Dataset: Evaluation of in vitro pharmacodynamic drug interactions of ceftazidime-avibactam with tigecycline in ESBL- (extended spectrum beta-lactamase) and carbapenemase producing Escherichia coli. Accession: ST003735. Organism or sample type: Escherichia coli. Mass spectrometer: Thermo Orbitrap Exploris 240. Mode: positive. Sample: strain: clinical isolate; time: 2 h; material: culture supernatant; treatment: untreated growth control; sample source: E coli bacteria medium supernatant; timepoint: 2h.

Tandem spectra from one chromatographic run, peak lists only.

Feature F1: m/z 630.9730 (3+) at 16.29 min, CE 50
173.1234/97 | 220.7530/103 | 226.4120/108 | 228.4252/999 | 259.5175/95 | 274.1861/101 | 643.7584/101 | 668.3181/111

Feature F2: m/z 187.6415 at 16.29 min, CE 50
70.0651/503 | 72.0806/561 | 84.0804/999 | 133.9304/134

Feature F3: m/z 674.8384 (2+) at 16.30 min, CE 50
143.0817/334 | 148.6601/205 | 154.4429/217 | 156.9319/239 | 171.0767/625 | 183.8878/204 | 197.1030/659 | 228.4212/755 | 314.2377/333 | 483.2477/274 | 674.8418/999

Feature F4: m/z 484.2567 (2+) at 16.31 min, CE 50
110.0717/180 | 128.2722/181 | 187.1076/199 | 228.4165/999 | 243.5384/222 | 347.9046/214 | 484.2568/450 | 568.3507/195 | 829.0449/212

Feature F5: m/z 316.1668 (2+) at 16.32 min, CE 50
70.0289/274 | 70.0648/999 | 72.0807/523 | 84.0805/316 | 87.3697/226 | 95.0592/219 | 115.0864/298 | 116.0697/271 | 158.0934/231 | 172.4756/219 | 228.4070/933 | 228.4391/364 | 232.1418/349 | 314.1052/285

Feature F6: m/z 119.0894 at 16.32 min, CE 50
50.9132/183 | 72.0807/335 | 73.0840/999 | 103.0542/197

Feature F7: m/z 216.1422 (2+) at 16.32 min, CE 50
66.4978/68 | 69.5247/63 | 70.0650/999 | 71.0635/73 | 71.0682/404 | 72.0807/62 | 84.0807/131 | 85.0395/108 | 89.6106/55 | 199.1078/92 | 232.4417/59 | 308.8516/63

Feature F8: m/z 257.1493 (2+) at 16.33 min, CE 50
70.0652/176 | 84.0808/161 | 98.0598/470 | 98.0964/999 | 112.1123/50 | 126.0547/131 | 139.0862/70 | 223.1440/78 | 228.4266/241

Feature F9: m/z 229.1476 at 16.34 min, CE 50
70.0650/999 | 84.0807/81

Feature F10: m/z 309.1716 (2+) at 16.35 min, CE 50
70.0652/250 | 84.0806/999 | 102.0549/186 | 116.0705/140 | 129.1022/924 | 167.5187/116 | 175.1191/123 | 211.5623/96 | 228.4037/397 | 228.4349/250 | 432.2179/253

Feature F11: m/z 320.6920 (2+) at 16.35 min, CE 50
70.2955/105 | 84.0808/999 | 95.0606/100 | 110.0712/984 | 129.1022/309 | 178.1351/187 | 223.1568/133 | 228.4084/685 | 436.7115/119 | 472.2408/126 | 498.1648/118

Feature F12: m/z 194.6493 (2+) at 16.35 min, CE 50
51.3544/100 | 66.7749/93 | 70.0651/255 | 79.8021/106 | 84.0805/999 | 86.0964/145 | 94.6991/86 | 134.9407/96 | 150.8425/96 | 228.4232/679 | 241.4680/85 | 251.9699/117

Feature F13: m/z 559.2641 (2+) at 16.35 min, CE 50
127.0881/186 | 129.1030/257 | 130.0867/232 | 228.4182/999 | 891.1549/210

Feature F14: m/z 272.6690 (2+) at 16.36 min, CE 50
60.0557/218 | 61.7233/96 | 70.0649/999 | 72.0807/355 | 84.0808/318 | 112.0872/111 | 198.3226/94 | 228.4040/408 | 228.4353/255 | 260.8601/103 | 263.3281/97 | 278.9332/92 | 499.8987/108 | 527.1068/110

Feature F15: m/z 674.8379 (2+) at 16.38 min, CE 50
156.5166/171 | 198.7861/198 | 228.4113/988 | 674.8438/999

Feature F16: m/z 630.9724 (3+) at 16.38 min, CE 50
171.7431/80 | 223.6885/95 | 228.4174/999 | 228.4430/81 | 347.2644/84 | 1608.4109/84

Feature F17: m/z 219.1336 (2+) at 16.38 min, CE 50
60.0444/673 | 65.0636/134 | 71.6271/147 | 72.0806/261 | 74.0595/705 | 77.6130/124 | 84.0807/999 | 86.0964/500 | 91.0542/185 | 132.1024/178 | 136.0760/461 | 148.3196/143 | 228.4088/784 | 248.1551/143

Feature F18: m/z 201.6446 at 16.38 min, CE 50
46.6701/455 | 49.8943/297 | 70.0651/667 | 72.0807/999 | 84.0807/986 | 109.1509/335

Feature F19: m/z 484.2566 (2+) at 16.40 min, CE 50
103.2283/562 | 121.8780/510 | 152.4610/524 | 176.5848/672 | 199.5075/532 | 228.4129/999 | 275.3446/552 | 299.2422/609 | 542.1202/691

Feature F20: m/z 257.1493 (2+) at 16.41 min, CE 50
70.0650/254 | 84.0807/211 | 85.5701/41 | 98.0599/495 | 98.0963/999 | 112.0755/48 | 126.0551/116 | 129.1022/52 | 142.3463/40 | 228.4169/368 | 308.3818/50

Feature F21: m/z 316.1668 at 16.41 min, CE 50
61.9768/392 | 70.0651/974 | 72.0807/999 | 84.0808/394 | 146.1131/352 | 261.8779/408

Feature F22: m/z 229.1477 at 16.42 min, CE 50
70.0650/999 | 84.0807/64

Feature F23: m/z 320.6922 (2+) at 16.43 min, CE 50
67.9337/151 | 84.0803/856 | 94.9798/186 | 94.9878/239 | 110.0714/666 | 129.1020/201 | 151.5562/145 | 228.4179/999

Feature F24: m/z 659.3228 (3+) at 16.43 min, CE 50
197.2933/153 | 198.1491/166 | 228.3024/164 | 228.4173/999 | 228.4809/147 | 595.1118/177 | 1636.8088/180

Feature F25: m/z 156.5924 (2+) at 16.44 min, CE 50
60.0557/106 | 70.0650/320 | 82.0525/69 | 83.0601/214 | 86.0966/36 | 93.0447/145 | 95.0603/67 | 110.0711/999 | 111.0748/78 | 116.0707/65 | 130.0974/41 | 175.1188/81 | 228.4016/92 | 228.4324/62

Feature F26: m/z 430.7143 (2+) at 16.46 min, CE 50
94.5524/282 | 118.6305/271 | 130.0859/286 | 147.1130/289 | 228.4074/999 | 228.4592/375 | 235.0916/257 | 329.1568/416 | 351.2637/282 | 738.8095/315 | 761.8571/269

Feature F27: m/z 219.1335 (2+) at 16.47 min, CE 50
50.8427/104 | 56.0494/216 | 60.0442/574 | 72.0807/332 | 74.0598/999 | 84.0806/296 | 86.0962/734 | 94.5315/95 | 100.7220/121 | 132.1017/179 | 173.1280/136 | 228.4056/602 | 228.4379/250 | 390.8873/95

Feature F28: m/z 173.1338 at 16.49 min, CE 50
56.0494/339 | 70.0649/923 | 84.0807/999 | 112.0838/217

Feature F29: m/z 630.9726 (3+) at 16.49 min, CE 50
214.3540/170 | 228.4103/999 | 237.5358/158 | 241.2098/152 | 338.0522/164 | 377.6105/168 | 392.0688/155 | 416.5334/154 | 616.0734/174 | 745.6028/172 | 746.7493/164 | 1312.2036/161 | 1369.5333/167 | 1418.0194/166

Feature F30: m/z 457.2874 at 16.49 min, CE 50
70.0653/999 | 84.0804/392 | 137.8600/300 | 163.0893/312 | 236.2257/316 | 317.0092/296 | 457.2873/523

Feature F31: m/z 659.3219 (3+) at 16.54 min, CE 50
204.7636/121 | 228.4225/999 | 911.4456/274

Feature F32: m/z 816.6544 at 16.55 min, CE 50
116.2833/228 | 128.3208/222 | 143.6582/226 | 228.4018/999 | 228.4342/730 | 254.1627/223 | 352.3901/227 | 511.5096/223

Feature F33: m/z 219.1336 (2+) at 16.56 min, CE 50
56.0495/255 | 60.0443/887 | 72.0807/371 | 74.0599/951 | 79.5712/113 | 84.0807/625 | 86.0963/999 | 104.9695/119 | 118.0872/144 | 132.1026/193 | 173.1290/161 | 175.9167/133 | 228.4173/956 | 341.4748/137

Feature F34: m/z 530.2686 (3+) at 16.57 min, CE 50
165.0568/205 | 222.1618/188 | 228.4095/999 | 235.7645/181 | 399.9450/193 | 425.1155/188 | 436.2706/180 | 502.8972/217 | 1384.6436/233 | 1543.3025/242

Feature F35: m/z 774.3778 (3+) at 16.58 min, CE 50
228.4173/999 | 296.9309/90 | 362.4064/90 | 446.7700/86 | 753.0497/129 | 784.8765/92 | 1683.2296/102

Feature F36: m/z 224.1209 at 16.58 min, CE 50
52.7199/640 | 53.3054/635 | 70.0649/693 | 84.0811/999 | 88.1978/684 | 110.0715/995 | 118.4887/698

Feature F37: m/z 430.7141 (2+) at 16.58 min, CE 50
130.0862/418 | 200.3625/294 | 216.6226/286 | 228.3833/413 | 228.4294/999 | 228.4492/514 | 261.2603/301 | 343.1361/379 | 368.2194/322 | 790.5936/344

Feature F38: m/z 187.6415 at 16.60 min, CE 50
42.7473/107 | 42.8120/116 | 67.2243/112 | 70.0653/487 | 84.0807/999 | 118.0650/138

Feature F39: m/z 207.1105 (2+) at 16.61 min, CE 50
56.0493/149 | 84.0443/406 | 84.0809/377 | 102.0548/105 | 110.0712/999 | 129.1025/110 | 130.0499/169 | 130.7504/106 | 176.1174/110 | 228.3991/192 | 228.4306/369 | 253.0467/94

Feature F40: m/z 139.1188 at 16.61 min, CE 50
59.8581/204 | 63.8762/203 | 69.5305/234 | 70.0653/234 | 89.3951/209 | 92.1103/999 | 94.5614/306 | 97.3839/218

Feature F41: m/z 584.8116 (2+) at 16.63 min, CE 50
228.4171/999 | 324.1760/51 | 385.1756/58 | 514.7886/51

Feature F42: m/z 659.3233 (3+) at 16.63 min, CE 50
228.4109/999 | 249.5593/252 | 267.7461/238 | 462.2787/370

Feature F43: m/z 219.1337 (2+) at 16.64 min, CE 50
56.0495/256 | 60.0443/746 | 72.0809/332 | 74.0598/999 | 84.0807/151 | 86.0963/711 | 109.7268/124 | 118.0863/144 | 122.9838/105 | 132.1021/207 | 166.6559/110 | 173.1287/153 | 228.4034/533 | 228.4348/329

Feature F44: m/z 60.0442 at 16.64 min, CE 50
42.0337/94 | 43.0178/354 | 60.0443/999

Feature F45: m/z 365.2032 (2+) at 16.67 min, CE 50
84.0810/207 | 112.0876/74 | 127.0859/85 | 129.0657/86 | 129.1023/117 | 129.8281/58 | 133.8802/58 | 228.4170/999 | 228.4423/76 | 353.4244/58 | 447.2281/86 | 575.3200/99

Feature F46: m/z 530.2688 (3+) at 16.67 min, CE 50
202.6124/207 | 228.4055/999 | 344.0963/202 | 920.4401/203 | 928.0559/244

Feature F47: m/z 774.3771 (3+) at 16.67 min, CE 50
171.0773/132 | 178.3492/120 | 228.4174/999 | 548.3314/130 | 603.7894/125 | 670.3395/122 | 1636.0343/146 | 2192.8027/147

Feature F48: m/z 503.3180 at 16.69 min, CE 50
57.8998/128 | 70.0651/192 | 84.0807/999 | 129.1024/671

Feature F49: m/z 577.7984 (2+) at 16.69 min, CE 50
127.0869/356 | 129.1025/368 | 228.3998/617 | 228.4320/999 | 256.3596/255 | 477.6897/257 | 706.9308/252

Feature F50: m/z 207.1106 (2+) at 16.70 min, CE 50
56.0497/125 | 62.6347/113 | 71.7610/117 | 83.0602/107 | 84.0444/459 | 84.0806/447 | 102.0550/139 | 110.0712/999 | 110.3526/118 | 110.9894/114 | 116.1151/118 | 130.0496/137 | 212.0872/111 | 228.4175/456

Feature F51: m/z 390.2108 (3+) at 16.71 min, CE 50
159.3352/401 | 160.6482/392 | 228.4070/999 | 228.4571/470 | 237.8914/418 | 285.9228/480 | 294.8101/472 | 416.4325/471 | 516.0200/417 | 781.8530/421

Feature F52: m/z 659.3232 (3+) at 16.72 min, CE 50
228.4046/999 | 228.4366/492 | 581.1360/94 | 1234.9370/92

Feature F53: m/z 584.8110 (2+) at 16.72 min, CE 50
126.7238/240 | 228.4120/999 | 483.2905/274

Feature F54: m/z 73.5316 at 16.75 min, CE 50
51.5665/85 | 56.0494/999 | 56.0576/442 | 57.0333/404

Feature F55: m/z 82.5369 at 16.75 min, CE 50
42.0337/999 | 72.2590/946

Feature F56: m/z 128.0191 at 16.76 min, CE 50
56.0492/45 | 84.0443/240 | 84.0806/999

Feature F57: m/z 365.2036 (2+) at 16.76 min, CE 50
84.0810/226 | 228.4094/999 | 228.4397/263 | 255.8759/118 | 322.2146/109 | 447.2334/167

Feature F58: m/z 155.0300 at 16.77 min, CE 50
67.9984/390 | 75.9939/295 | 84.0809/627 | 86.0083/595 | 86.0963/999 | 108.0476/320 | 114.0041/479

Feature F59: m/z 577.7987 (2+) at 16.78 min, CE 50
124.7259/160 | 126.1302/162 | 129.1025/243 | 228.4249/999 | 246.2614/148 | 297.4940/162 | 449.0811/168 | 689.5488/183

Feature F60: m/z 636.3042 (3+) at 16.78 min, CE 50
205.2852/173 | 228.4101/999 | 344.9564/184 | 345.1323/206 | 365.1949/206 | 617.8427/180 | 675.3193/179 | 767.8828/268
